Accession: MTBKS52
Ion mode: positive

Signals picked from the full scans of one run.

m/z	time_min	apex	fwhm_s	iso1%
408.358	17.10	1.3e1	3	-
698.645	17.11	4.8e1	4	-
732.732	17.11	4.5e1	11	-
146.980	17.11	4.4e1	7	-
525.507	17.11	4.2e1	3	-
484.487	17.11	4.2e1	3	-
355.283	17.11	4.1e1	5	-
720.735	17.11	4.0e1	8	-
756.739	17.11	2.7e1	9	-
490.442	17.11	2.5e1	4	-
611.616	17.12	6.7e1	5	-
718.706	17.12	5.2e1	9	-
691.690	17.12	4.4e1	9	-
742.715	17.12	3.0e1	7	-
906.804	17.12	2.7e1	4	-
294.934	17.12	1.9e1	3	-
877.846	17.12	1.9e1	5	-
645.598	17.12	6.8e1	7	-
566.885	17.12	6.6e1	15	-
469.924	17.12	5.2e1	3	-
556.583	17.12	4.9e1	5	-
509.476	17.12	4.9e1	8	-
537.910	17.12	3.0e1	7	-
974.813	17.12	2.8e1	5	-
496.480	17.13	5.8e1	17	-
535.488	17.13	5.6e1	4	-
714.686	17.13	5.4e1	9	-
687.636	17.13	5.4e1	5	-
492.454	17.13	3.7e1	4	-
741.864	17.13	2.4e1	5	-
400.321	17.13	2.2e1	5	-
695.710	17.13	2.2e1	3	-
105.955	17.13	1.3e1	4	-
629.572	17.14	6.4e1	7	-
653.554	17.14	4.1e1	5	-
673.881	17.14	2.4e1	7	-
796.745	17.14	2.1e1	3	-
558.497	17.15	6.2e1	6	-
537.515	17.15	5.7e1	14	-
547.491	17.15	5.1e1	9	-
708.711	17.15	4.7e1	4	-
655.597	17.15	4.7e1	8	-
712.666	17.15	3.9e1	3	-
661.633	17.16	6.5e1	2	-
682.646	17.16	5.8e1	7	-
561.507	17.16	5.6e1	25	-
640.570	17.16	4.8e1	5	-
703.671	17.16	4.7e1	5	-
773.789	17.16	2.3e1	4	-
469.444	17.16	2.3e1	5	-
570.584	17.17	6.6e1	13	-
643.591	17.17	5.6e1	6	-
544.480	17.17	4.3e1	6	-
480.436	17.17	3.7e1	4	-
758.733	17.17	3.5e1	4	-
504.456	17.17	3.3e1	6	-
147.932	17.17	2.3e1	17	-
1006.741	17.17	1.9e1	6	-
543.573	17.17	1.4e1	4	-
546.493	17.17	6.5e1	6	-
399.302	17.17	6.2e1	8	-
572.498	17.17	6.0e1	6	-
523.499	17.17	5.0e1	16	-
584.610	17.17	4.4e1	4	-
557.473	17.17	3.7e1	4	-
704.698	17.18	6.1e1	5	-
693.683	17.18	5.1e1	4	-
146.983	17.18	4.1e1	5	-
938.761	17.18	2.5e1	6	-
591.549	17.19	6.5e1	3	-
587.523	17.19	4.7e1	5	-
745.728	17.19	3.1e1	6	-
697.626	17.19	3.0e1	4	-
227.955	17.19	1.2e1	4	-
663.648	17.20	6.2e1	15	-
770.832	17.20	5.6e1	12	-
684.635	17.20	5.2e1	14	-
506.469	17.20	5.0e1	15	-
838.832	17.20	3.5e1	6	-
756.731	17.20	2.9e1	3	-
526.418	17.20	2.4e1	2	-
326.873	17.20	2.3e1	4	-
974.785	17.20	2.0e1	5	-
369.290	17.20	1.5e1	5	-
487.359	17.21	6.9e1	4	-
753.425	17.21	6.8e1	4	64
736.540	17.21	6.6e1	6	-
586.522	17.21	6.2e1	11	-
688.458	17.21	5.2e1	5	-
777.527	17.21	4.5e1	5	-
1347.869	17.21	4.1e1	4	-
444.335	17.21	4.0e1	12	-
702.423	17.21	3.8e1	4	-
870.774	17.21	3.6e1	8	-
766.722	17.21	3.2e1	5	-
685.649	17.21	2.7e1	5	-
732.501	17.21	2.4e1	4	-
539.527	17.22	6.2e1	16	-
626.559	17.22	5.4e1	8	-
525.509	17.22	5.0e1	8	-
469.923	17.22	4.8e1	4	-
545.466	17.22	3.8e1	7	-
1084.769	17.22	3.7e1	4	54
517.436	17.22	3.3e1	7	-
700.654	17.23	5.9e1	7	-
673.635	17.23	5.3e1	10	-
612.531	17.23	4.4e1	4	-
599.518	17.23	3.7e1	11	-
733.728	17.23	3.0e1	4	-
679.677	17.23	5.7e1	6	-
838.820	17.23	4.1e1	5	-
802.777	17.23	4.0e1	18	-
509.484	17.23	3.6e1	7	-
103.958	17.23	2.8e1	14	-
454.432	17.23	2.4e1	4	-
1006.747	17.23	2.1e1	4	-
472.470	17.23	1.9e1	4	-
542.558	17.24	5.1e1	8	-
559.487	17.24	4.6e1	10	-
641.588	17.24	4.5e1	7	-
626.651	17.24	4.5e1	4	-
507.456	17.24	3.5e1	4	-
493.449	17.24	2.5e1	7	-
102.092	17.24	2.2e1	5	-
597.608	17.25	6.5e1	12	-
677.660	17.25	6.5e1	4	-
482.466	17.25	4.6e1	7	-
527.528	17.25	3.6e1	5	-
516.443	17.25	3.3e1	5	-
530.451	17.25	2.8e1	7	-
718.704	17.26	5.9e1	3	-
689.668	17.26	5.6e1	13	-
583.589	17.26	5.4e1	9	-
355.282	17.26	5.0e1	7	-
671.623	17.26	4.4e1	11	-
476.415	17.26	2.3e1	5	-
1074.746	17.26	1.7e1	7	-
686.190	17.26	1.4e1	4	-
572.510	17.27	6.7e1	9	-
569.568	17.27	5.2e1	10	-
518.457	17.27	4.4e1	9	-
612.638	17.27	3.9e1	5	-
468.442	17.27	3.4e1	15	-
741.876	17.27	3.1e1	7	-
742.728	17.27	2.1e1	5	-
527.434	17.27	2.1e1	5	-
469.450	17.27	1.7e1	6	-
462.840	17.27	1.7e1	4	-
615.553	17.28	7.0e1	13	-
657.606	17.28	5.5e1	12	-
587.523	17.28	5.4e1	8	-
129.988	17.28	4.8e1	36	-
766.735	17.28	3.3e1	4	-
557.475	17.28	2.8e1	4	-
809.825	17.28	2.5e1	6	-
877.834	17.28	2.4e1	3	-
149.931	17.28	1.7e1	4	-
643.589	17.28	5.8e1	7	-
528.535	17.28	4.2e1	4	-
906.810	17.28	2.8e1	3	-
488.366	17.28	2.6e1	3	-
645.598	17.29	6.6e1	7	-
716.693	17.29	6.5e1	13	-
535.488	17.29	5.5e1	4	-
611.623	17.29	4.6e1	3	-
492.449	17.29	3.9e1	10	-
974.827	17.29	2.3e1	4	-
585.606	17.29	2.0e1	6	-
102.130	17.29	1.7e1	4	-
532.479	17.30	6.3e1	10	-
677.671	17.30	5.4e1	17	-
701.657	17.30	4.7e1	6	-
730.712	17.30	4.4e1	5	-
464.421	17.30	2.7e1	10	-
526.410	17.30	2.4e1	2	-
789.777	17.30	1.3e1	3	-
838.833	17.31	5.3e1	6	-
547.500	17.31	4.9e1	8	-
671.602	17.31	4.7e1	7	-
494.467	17.31	4.7e1	7	-
726.686	17.31	4.3e1	3	-
401.936	17.31	4.2e1	10	-
699.641	17.31	3.8e1	9	-
480.446	17.31	3.0e1	4	-
513.510	17.31	2.7e1	7	-
393.299	17.31	2.6e1	8	-
502.424	17.31	1.6e1	4	-
217.106	17.31	1.5e1	6	-
598.612	17.32	4.8e1	7	-
605.900	17.32	3.1e1	25	-
619.436	17.32	2.7e1	5	-
454.437	17.32	2.3e1	5	-
304.975	17.32	1.7e1	3	-
631.583	17.33	6.9e1	3	-
511.502	17.33	4.2e1	11	-
575.399	17.33	3.3e1	8	-
719.723	17.33	2.9e1	4	-
485.358	17.33	1.7e1	5	-
479.434	17.33	1.6e1	5	-
679.670	17.34	5.1e1	5	-
555.556	17.34	4.9e1	3	-
703.678	17.34	3.9e1	4	-
521.472	17.34	3.7e1	3	-
766.726	17.34	2.4e1	7	-
541.426	17.34	1.8e1	4	-
242.918	17.34	1.5e1	5	-
659.610	17.34	6.6e1	13	-
714.688	17.34	4.9e1	4	-
627.565	17.34	4.6e1	4	-
478.426	17.34	3.0e1	3	-
597.485	17.34	2.8e1	7	-
186.147	17.34	2.4e1	17	-
877.852	17.34	1.8e1	5	-
792.715	17.34	1.3e1	5	-
704.689	17.35	6.6e1	9	-
659.616	17.35	6.4e1	5	-
338.342	17.35	5.8e1	11	-
671.616	17.35	5.1e1	5	-
498.496	17.35	4.8e1	4	-
545.479	17.35	4.2e1	5	-
429.311	17.35	2.6e1	3	-
149.930	17.35	1.9e1	16	-
734.757	17.36	7.0e1	3	-
625.635	17.36	4.5e1	3	-
500.512	17.36	2.8e1	6	-
466.428	17.36	2.8e1	5	-
741.866	17.36	2.6e1	4	-
537.905	17.37	3.2e1	15	-
136.023	17.37	1.7e1	7	-
651.647	17.38	5.8e1	9	-
544.480	17.38	4.7e1	18	-
514.520	17.38	4.2e1	9	-
543.461	17.38	2.8e1	4	-
700.660	17.39	6.5e1	5	-
770.844	17.39	6.4e1	12	-
629.584	17.39	5.8e1	5	-
675.639	17.39	5.8e1	12	-
665.666	17.39	5.5e1	9	-
870.772	17.39	3.6e1	6	-
906.820	17.39	3.4e1	7	-
464.414	17.39	2.7e1	5	-
478.436	17.39	2.7e1	2	-
341.262	17.39	1.9e1	5	-
702.672	17.39	6.0e1	10	-
613.529	17.39	5.2e1	7	-
542.571	17.39	4.4e1	4	-
530.472	17.39	3.5e1	6	-
502.435	17.39	2.0e1	3	-
491.423	17.39	1.9e1	6	-
551.533	17.40	6.7e1	7	-
523.492	17.40	5.7e1	7	-
496.484	17.40	5.6e1	8	-
498.504	17.40	5.4e1	10	-
696.655	17.40	5.3e1	5	-
521.481	17.40	4.1e1	9	-
760.737	17.40	3.3e1	2	-
666.812	17.40	3.0e1	5	-
516.444	17.40	2.8e1	5	-
304.974	17.40	2.6e1	8	-
186.150	17.40	2.6e1	4	-
103.958	17.40	2.4e1	15	-
476.425	17.40	2.0e1	4	-
270.976	17.40	1.4e1	6	-
586.523	17.41	5.9e1	9	-
712.664	17.41	4.7e1	11	-
492.442	17.41	4.5e1	6	-
809.855	17.41	2.8e1	8	-
462.850	17.41	2.3e1	4	-
600.538	17.42	6.6e1	4	-
615.547	17.42	5.7e1	4	-
718.706	17.42	5.4e1	6	-
802.787	17.42	4.1e1	4	-
557.477	17.42	3.4e1	3	-
742.493	17.42	3.0e1	6	-
102.127	17.42	1.7e1	5	-
629.558	17.43	6.7e1	4	-
541.541	17.43	5.1e1	6	-
506.463	17.43	5.0e1	14	-
441.319	17.43	3.2e1	8	-
974.805	17.43	3.1e1	3	-
774.755	17.43	2.1e1	6	-
462.397	17.43	1.9e1	7	-
447.912	17.43	1.8e1	3	-
679.667	17.44	4.8e1	3	-
585.500	17.44	3.6e1	3	-
653.561	17.44	3.4e1	9	-
530.842	17.44	3.0e1	20	-
450.391	17.44	1.7e1	4	-
539.527	17.45	6.7e1	22	-
537.516	17.45	6.4e1	7	-
572.502	17.45	5.8e1	3	-
570.590	17.45	5.5e1	5	-
694.693	17.45	5.4e1	7	-
525.505	17.45	5.4e1	8	-
687.644	17.45	5.0e1	8	-
584.492	17.45	4.2e1	9	-
598.511	17.45	3.9e1	4	-
711.640	17.45	2.6e1	5	-
313.238	17.45	2.0e1	3	-
471.363	17.45	1.8e1	6	-
649.642	17.45	5.9e1	5	-
689.656	17.45	5.9e1	9	-
605.890	17.45	3.8e1	7	-
519.458	17.45	3.6e1	5	-
527.542	17.45	2.8e1	4	-
938.768	17.45	2.7e1	5	-
575.408	17.45	2.7e1	6	-
619.455	17.45	2.7e1	5	-
558.492	17.46	6.6e1	16	-
706.703	17.46	6.1e1	14	-
598.609	17.46	5.9e1	5	-
657.592	17.46	5.3e1	5	-
406.332	17.46	5.3e1	8	-
517.447	17.46	3.7e1	13	-
509.482	17.46	3.6e1	12	-
497.471	17.46	2.8e1	5	-
689.505	17.46	2.8e1	3	-
393.292	17.46	2.7e1	7	-
826.783	17.46	1.2e1	4	-
684.628	17.47	6.7e1	24	-
504.457	17.47	3.2e1	5	-
611.508	17.47	3.0e1	5	-
478.435	17.47	3.0e1	7	-
486.495	17.47	2.5e1	5	-
369.293	17.47	1.9e1	12	-
477.424	17.47	1.7e1	6	-
586.536	17.48	7.0e1	6	-
466.433	17.48	3.0e1	6	-
697.635	17.48	2.9e1	8	-
754.698	17.48	2.8e1	4	-
414.275	17.48	1.4e1	3	-
587.526	17.49	6.2e1	15	-
691.679	17.49	5.4e1	5	-
482.459	17.49	4.9e1	8	-
484.482	17.49	4.4e1	24	-
679.682	17.49	4.3e1	4	-
612.630	17.49	4.3e1	4	-
742.718	17.49	3.7e1	3	-
413.329	17.49	2.0e1	3	-
686.644	17.50	6.8e1	18	-
629.574	17.50	6.1e1	3	-
496.475	17.50	5.3e1	4	-
728.683	17.50	5.1e1	6	-
710.656	17.50	4.6e1	4	-
639.531	17.50	3.0e1	9	-
589.541	17.50	6.6e1	7	-
643.581	17.50	6.4e1	17	-
716.690	17.50	5.8e1	17	-
531.457	17.50	4.4e1	5	-
528.535	17.50	3.9e1	7	-
511.502	17.50	3.7e1	4	-
479.430	17.50	2.2e1	7	-
702.682	17.51	6.6e1	9	-
520.482	17.51	6.6e1	44	-
704.703	17.51	6.0e1	4	-
561.508	17.51	5.9e1	12	-
725.675	17.51	2.7e1	4	-
476.421	17.51	2.2e1	4	-
431.919	17.51	1.8e1	5	-
625.636	17.52	6.3e1	9	-
583.595	17.52	5.1e1	5	-
494.466	17.52	5.0e1	16	-
802.775	17.52	3.9e1	4	-
744.726	17.52	3.9e1	8	-
685.642	17.52	3.8e1	5	-
763.720	17.52	1.6e1	4	-
147.935	17.52	1.6e1	7	-
659.620	17.53	5.7e1	5	-
533.467	17.53	4.3e1	4	-
685.624	17.53	3.4e1	6	-
570.479	17.53	3.1e1	7	-
495.474	17.53	2.8e1	4	-
489.403	17.53	2.4e1	5	-
764.527	17.53	2.4e1	5	-
502.438	17.53	2.2e1	4	-
707.728	17.53	1.9e1	5	-
841.768	17.53	1.8e1	5	-
506.461	17.54	4.9e1	9	-
406.325	17.54	4.5e1	8	-
541.545	17.54	3.8e1	11	-
507.467	17.54	3.2e1	6	-
686.433	17.54	2.9e1	6	-
478.443	17.54	2.8e1	5	-
694.488	17.54	2.7e1	5	-
393.306	17.54	1.9e1	3	-
357.261	17.54	1.8e1	6	-
641.560	17.55	5.9e1	2	-
668.619	17.55	5.4e1	4	-
537.509	17.55	5.1e1	7	-
720.702	17.55	4.8e1	6	-
480.446	17.55	4.3e1	5	-
487.367	17.55	3.8e1	6	-
780.698	17.55	1.9e1	3	-
549.510	17.55	6.0e1	18	-
496.482	17.55	5.9e1	13	-
523.506	17.55	4.7e1	7	-
514.529	17.55	3.4e1	6	-
519.466	17.55	3.1e1	5	-
736.770	17.55	2.5e1	4	-
425.367	17.55	2.5e1	3	-
